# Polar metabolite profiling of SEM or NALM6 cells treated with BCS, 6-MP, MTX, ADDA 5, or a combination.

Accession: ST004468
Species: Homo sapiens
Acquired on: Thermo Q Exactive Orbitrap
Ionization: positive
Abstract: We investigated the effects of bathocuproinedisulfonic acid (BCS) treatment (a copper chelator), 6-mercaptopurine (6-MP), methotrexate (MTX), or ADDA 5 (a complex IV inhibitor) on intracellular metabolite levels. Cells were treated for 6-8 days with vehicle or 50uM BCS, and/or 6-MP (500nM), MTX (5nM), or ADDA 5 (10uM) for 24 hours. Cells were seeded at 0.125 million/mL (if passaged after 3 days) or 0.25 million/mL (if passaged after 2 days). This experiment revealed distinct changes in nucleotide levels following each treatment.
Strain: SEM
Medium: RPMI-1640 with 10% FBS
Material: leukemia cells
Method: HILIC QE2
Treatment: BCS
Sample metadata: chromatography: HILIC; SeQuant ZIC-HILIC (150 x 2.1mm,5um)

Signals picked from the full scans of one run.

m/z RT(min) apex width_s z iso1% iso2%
446.053 8.63 1.4e6 9 - - -
717.060 8.63 1.4e6 10 - - -
336.053 8.63 1.2e6 9 - - -
444.056 8.63 1.1e6 9 - - -
203.066 8.65 6.7e7 10 1 8 1
120.066 8.65 2.7e7 10 1 4 -
185.056 8.65 2.2e7 10 1 8 1
167.045 8.65 8.6e6 10 1 7 -
102.055 8.65 7.6e6 18 1 4 -
132.076 8.65 3.5e6 4 - - -
310.113 8.65 1.3e6 13 - - -
233.077 8.68 1.8e7 13 1 9 1
125.076 8.68 1.1e7 10 - - -
215.066 8.68 7.3e6 13 1 8 -
86.060 8.68 4.8e6 7 1 5 -
225.048 8.68 3.6e6 12 - - -
74.060 8.68 3.0e6 10 - - -
107.065 8.68 2.0e6 10 - - -
197.056 8.68 1.9e6 12 - - -
78.067 8.68 1.8e6 10 - - -
132.066 8.70 1.2e8 15 1 6 1
114.055 8.70 1.2e6 16 - - -
441.162 8.78 2.7e7 12 1 20 3
132.076 8.78 1.4e7 13 1 5 1
258.110 8.80 1.8e8 15 1 9 1
184.073 8.80 1.6e6 21 - - -
280.092 8.80 1.2e6 15 - - -
124.999 8.80 1.1e6 10 - - -
414.005 8.85 2.5e6 6 - - -
185.092 8.85 2.5e6 6 - - -
116.071 8.85 2.0e6 6 1 5 6
247.092 8.85 1.6e6 15 - - -
203.103 8.85 1.3e6 7 - - -
104.107 8.87 1.1e7 26 1 6 -
251.124 8.87 1.9e6 15 - - -
90.055 8.90 2.7e6 13 - - -
293.086 8.90 1.2e6 32 - - -
165.088 8.92 1.4e7 22 - - -
94.062 8.92 3.4e6 12 - - -
118.079 8.92 3.1e6 22 - - -
275.076 8.92 1.2e6 32 - - -
156.077 8.95 1.0e7 25 - - -
155.045 8.95 1.5e6 13 - - -
430.108 8.95 1.2e6 12 1 21 -
323.094 8.97 2.2e6 12 1 6 4
367.038 8.97 1.4e6 12 1 15 -
345.056 9.00 4.2e6 16 1 14 -
268.102 9.00 1.9e6 16 1 13 -
232.043 9.00 1.3e6 12 - - -
170.058 9.02 1.3e7 9 1 4 -
348.070 9.02 5.8e6 13 1 9 -
84.044 9.04 7.4e6 6 - - -
101.071 9.04 1.4e6 4 - - -
146.093 9.07 3.4e6 13 - - -
243.097 9.09 1.2e6 12 1 11 -
664.116 9.12 1.4e7 13 1 25 7
130.044 9.12 1.6e6 19 - - -
84.044 9.14 2.6e7 6 - - -
249.108 9.14 4.4e6 40 - - -
126.022 9.19 2.0e7 13 1 2 5
130.050 9.21 4.5e8 18 1 0 1
147.076 9.21 4.2e8 18 1 6 1
84.044 9.21 3.1e7 7 1 4 -
171.076 9.21 1.0e7 18 1 9 -
101.071 9.21 9.8e6 16 1 4 -
148.073 9.21 3.0e6 16 1 6 -
102.055 9.21 2.2e6 15 1 6 -
201.051 9.21 1.4e6 15 - - -
131.053 9.24 2.7e7 18 1 2 -
219.061 9.24 1.2e6 13 - - -
233.077 9.31 6.7e6 19 1 9 -
147.071 9.31 1.5e6 6 - - -
130.046 9.31 1.5e6 7 - - -
141.018 9.34 1.9e6 19 - - -
95.013 9.34 1.2e6 20 - - -
133.061 9.41 7.2e7 10 1 4 1
263.087 9.41 5.1e7 12 1 10 2
87.055 9.41 7.8e6 10 1 3 -
177.039 9.41 6.4e6 19 - - -
116.034 9.41 3.6e6 12 - - -
129.018 9.41 1.4e6 18 - - -
215.066 9.41 1.3e6 16 - - -
227.066 9.41 1.3e6 12 - - -
378.083 9.41 1.1e6 16 - - -
245.077 9.43 7.4e6 10 1 11 -
361.057 9.43 6.0e6 16 1 12 5
336.090 9.43 3.6e6 18 1 9 5
383.038 9.43 3.5e6 15 1 15 -
322.076 9.43 1.6e6 15 - - -
360.060 9.43 1.5e6 16 - - -
321.092 9.43 1.5e6 13 - - -
232.043 9.43 1.3e6 12 - - -
118.079 9.43 1.2e6 32 - - -
88.039 9.43 1.2e6 12 - - -
333.086 9.46 3.3e7 18 1 11 4
191.066 9.46 6.7e6 10 1 7 -
106.050 9.46 5.6e6 7 1 4 -
104.071 9.46 3.3e6 12 1 5 -
347.072 9.46 2.6e6 10 - - -
257.077 9.46 2.4e6 10 1 10 -
329.061 9.46 2.3e6 10 1 14 -
276.071 9.46 2.2e6 16 1 12 -
166.071 9.46 1.5e6 13 - - -
210.061 9.46 1.5e6 15 - - -
231.061 9.46 1.3e6 7 - - -
537.042 9.46 1.1e6 15 1 21 14
294.082 9.48 8.0e6 7 1 11 -
250.092 9.48 5.4e6 9 1 8 -
224.076 9.48 3.8e6 9 1 8 -
162.076 9.51 9.5e6 6 - - -
391.098 9.51 1.2e6 12 1 17 -
118.086 9.53 3.6e6 39 - - -
252.107 9.53 2.5e6 10 1 10 -
355.068 9.56 1.3e6 9 - - -
148.054 9.58 2.0e6 13 - - -
148.068 9.58 1.2e6 15 - - -
84.044 9.60 2.5e7 13 1 5 -
102.055 9.60 1.9e7 13 1 5 -
180.087 9.60 6.9e6 22 1 8 -
154.074 9.60 3.4e6 13 - - -
136.064 9.60 1.2e6 15 - - -
131.034 9.60 1.2e6 15 - - -
148.060 9.63 2.6e8 15 1 6 1
162.076 9.63 2.3e7 22 1 7 -
144.066 9.65 3.3e6 13 1 8 -
98.984 9.68 1.5e6 12 - - -
184.073 9.70 7.7e8 23 1 5 1
206.055 9.70 3.6e6 18 1 7 -
185.071 9.70 2.5e6 12 - - -
367.139 9.73 4.9e7 12 1 11 2
399.144 9.73 7.7e6 16 1 17 5
125.000 9.73 5.8e6 15 - - -
350.071 9.75 2.5e6 16 1 15 -
184.081 9.78 5.1e6 18 - - -
184.060 9.78 1.3e6 20 - - -
262.050 9.80 7.8e6 22 - - -
134.045 9.80 2.0e6 6 - - -
184.088 9.80 1.1e6 16 - - -
263.087 9.82 6.6e6 15 1 10 2
220.082 9.82 1.5e6 15 1 9 -
139.055 9.82 1.1e6 10 - - -
688.134 9.85 5.4e6 12 1 28 12
184.085 9.85 1.3e6 26 - - -
505.069 9.92 1.1e8 15 1 21 8
508.073 9.92 1.2e7 15 1 15 7
419.081 9.92 2.1e6 16 1 23 -
306.075 9.95 2.0e6 13 - - -
527.051 9.95 1.8e6 18 1 22 12
261.071 9.95 1.2e6 15 - - -
173.021 9.97 1.0e7 13 1 3 2
98.984 9.97 6.5e6 9 - - -
459.070 9.97 4.6e6 32 1 18 -
140.011 9.97 1.5e6 10 - - -
477.081 9.99 1.6e7 18 1 19 3
321.092 9.99 4.5e6 16 1 12 4
196.060 9.99 2.8e6 16 1 12 -
131.118 10.02 2.6e6 31 1 7 -
195.003 10.02 1.2e6 15 - - -
98.984 10.04 4.9e6 10 - - -
275.087 10.04 2.4e6 42 1 13 -
250.092 10.07 1.1e7 13 1 11 2
156.077 10.09 1.2e6 63 - - -
302.087 10.12 1.9e6 12 1 12 -
205.082 10.12 1.3e6 15 - - -
245.113 10.12 1.2e6 15 - - -
428.036 10.14 6.9e6 18 1 11 -
118.086 10.16 2.5e6 15 - - -
230.066 10.16 2.2e6 18 1 11 -
166.071 10.21 2.8e8 17 1 6 1
120.066 10.21 9.5e6 20 1 4 -
320.108 10.21 3.2e6 13 1 12 -
138.055 10.21 1.1e6 16 1 12 -
608.089 10.24 3.7e6 13 1 21 7
204.087 10.24 1.7e6 15 1 9 -
166.078 10.29 1.8e6 17 - - -
293.097 10.31 9.2e6 16 1 12 -
224.076 10.31 1.2e6 26 - - -
266.087 10.31 1.1e6 50 1 13 -
210.061 10.33 1.8e7 15 1 6 2
192.050 10.33 1.3e7 16 1 7 1
402.087 10.33 2.3e6 13 - - -
174.040 10.36 3.9e6 18 1 7 -
128.034 10.36 1.2e6 22 - - -
233.027 10.38 6.4e6 15 1 9 -
191.066 10.38 6.1e6 15 1 7 -
231.097 10.38 2.2e6 15 1 12 -
350.071 10.41 8.3e6 23 1 12 3
332.061 10.41 2.9e6 25 1 16 -
329.061 10.41 1.9e6 12 1 10 -
213.048 10.41 1.2e6 13 - - -
390.064 10.43 2.7e6 28 1 13 -
164.055 10.43 1.3e6 13 - - -
278.087 10.46 8.7e6 6 1 10 -
165.088 10.46 8.0e6 6 - - -
291.082 10.46 2.4e6 15 1 12 -
322.076 10.46 2.4e6 18 - - -
244.045 10.46 1.8e6 16 1 11 -
260.076 10.46 1.6e6 12 - - -
407.042 10.46 1.5e6 13 - - -
295.113 10.46 1.4e6 6 - - -
